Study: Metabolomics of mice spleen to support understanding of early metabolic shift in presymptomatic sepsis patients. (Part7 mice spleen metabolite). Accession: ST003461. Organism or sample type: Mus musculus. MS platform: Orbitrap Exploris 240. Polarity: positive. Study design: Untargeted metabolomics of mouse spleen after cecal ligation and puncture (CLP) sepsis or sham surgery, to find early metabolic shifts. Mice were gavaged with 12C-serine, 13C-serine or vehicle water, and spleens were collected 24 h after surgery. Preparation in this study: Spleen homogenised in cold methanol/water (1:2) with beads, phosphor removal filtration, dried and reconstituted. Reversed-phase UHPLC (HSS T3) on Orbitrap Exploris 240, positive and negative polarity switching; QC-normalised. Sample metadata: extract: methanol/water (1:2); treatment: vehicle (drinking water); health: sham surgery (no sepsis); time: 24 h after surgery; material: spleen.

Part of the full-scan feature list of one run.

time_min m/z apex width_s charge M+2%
6.64 776.447 8.6e5 4 - -
6.64 774.587 8.2e5 3 - -
6.64 776.589 6.7e5 4 - -
6.64 392.218 6.7e5 5 - -
6.64 774.444 5.3e5 3 - -
6.64 912.018 5.0e5 3 - -
6.64 679.643 4.8e5 5 - -
6.64 776.303 4.5e5 3 - -
6.64 776.876 4.3e5 3 - -
6.64 783.589 4.2e5 4 - -
6.64 677.889 4.1e5 3 - -
6.64 914.022 3.8e5 4 3 -
6.64 776.159 3.8e5 3 - -
6.64 791.740 3.8e5 5 - -
6.64 447.227 3.7e5 4 3 -
6.64 679.516 3.7e5 3 - -
6.64 781.730 3.7e5 4 - -
6.64 397.748 3.7e5 3 - -
6.64 923.528 3.6e5 3 2 -
6.64 923.692 3.4e5 4 - -
6.64 903.684 3.3e5 3 - -
6.64 532.815 3.3e5 3 - -
6.64 781.586 3.2e5 4 - -
6.64 791.881 3.1e5 3 - -
6.64 679.391 3.1e5 3 - -
6.64 914.518 3.0e5 3 - -
6.64 679.767 2.9e5 3 - -
6.64 903.183 2.9e5 5 3 -
6.64 911.515 2.9e5 3 3 -
6.64 905.519 2.9e5 3 3 -
6.64 923.862 2.7e5 4 - -
6.64 925.695 2.5e5 4 3 -
6.64 777.019 2.5e5 3 - -
6.64 429.211 2.2e5 5 - -
6.65 642.373 2.2e6 3 2 -
6.65 793.885 9.0e5 3 - -
6.65 753.864 6.3e5 3 - -
6.65 662.681 5.7e5 3 - -
6.65 776.736 5.2e5 6 - -
6.65 783.732 5.0e5 3 - -
6.65 668.874 4.8e5 3 2 -
6.65 709.750 4.7e5 3 3 -
6.65 925.863 4.3e5 3 - -
6.65 794.170 4.1e5 3 - -
6.65 726.387 4.0e5 3 - -
6.65 793.597 3.6e5 3 - -
6.65 526.264 3.5e5 3 - -
6.65 879.340 3.4e5 4 - -
6.65 794.027 3.3e5 3 - -
6.65 689.787 3.1e5 3 - -
6.65 350.206 3.0e5 3 - -
6.65 783.874 2.9e5 3 - -
6.65 887.672 2.7e5 3 - -
6.65 781.451 2.7e5 3 - -
6.65 701.280 2.5e5 3 - -
6.65 913.855 2.5e5 3 2 -
6.65 783.448 2.4e5 4 - -
6.65 532.564 2.2e5 3 - -
6.66 213.160 1.8e6 3 - -
6.66 442.556 1.7e6 4 3 -
6.66 486.292 1.5e6 3 - -
6.66 674.321 1.4e6 4 2 -
6.66 698.848 1.1e6 3 2 -
6.66 430.302 9.7e5 3 - -
6.66 690.289 9.1e5 3 2 -
6.66 73.704 8.4e5 3 - -
6.66 508.274 8.2e5 3 - -
6.66 631.845 7.3e5 3 - -
6.66 382.245 7.1e5 6 - -
6.66 842.124 7.1e5 3 - -
6.66 171.113 6.3e5 4 - -
6.66 631.594 6.1e5 3 2 -
6.66 754.007 5.5e5 3 - -
6.66 771.302 4.5e5 3 - -
6.66 754.150 4.4e5 4 - -
6.66 726.138 3.8e5 3 - -
6.66 362.210 3.3e5 3 - -
6.66 906.970 3.1e5 3 - -
6.66 754.294 3.1e5 3 - -
6.66 694.775 3.0e5 3 - -
6.66 899.519 2.9e5 5 - -
6.66 709.895 2.9e5 3 - -
6.66 680.120 2.8e5 3 - -
6.66 879.174 2.6e5 4 2 -
6.66 73.816 2.2e5 3 - -
6.67 290.150 1.8e6 3 - -
6.67 375.203 1.6e6 3 - -
6.67 566.275 8.9e5 3 2 -
6.67 720.146 8.7e5 3 2 -
6.67 719.894 5.9e5 3 2 -
6.67 291.134 4.6e5 3 - -
6.67 207.057 4.0e5 3 - -
6.67 771.160 3.1e5 4 - -
6.67 312.132 2.4e5 5 - -
6.69 717.864 2.2e6 3 2 -
6.69 813.679 2.1e6 3 2 -
6.69 590.969 1.8e6 3 3 -
6.69 689.107 1.7e6 3 2 -
6.69 918.473 1.3e6 3 3 -
6.69 956.816 1.1e6 3 3 -
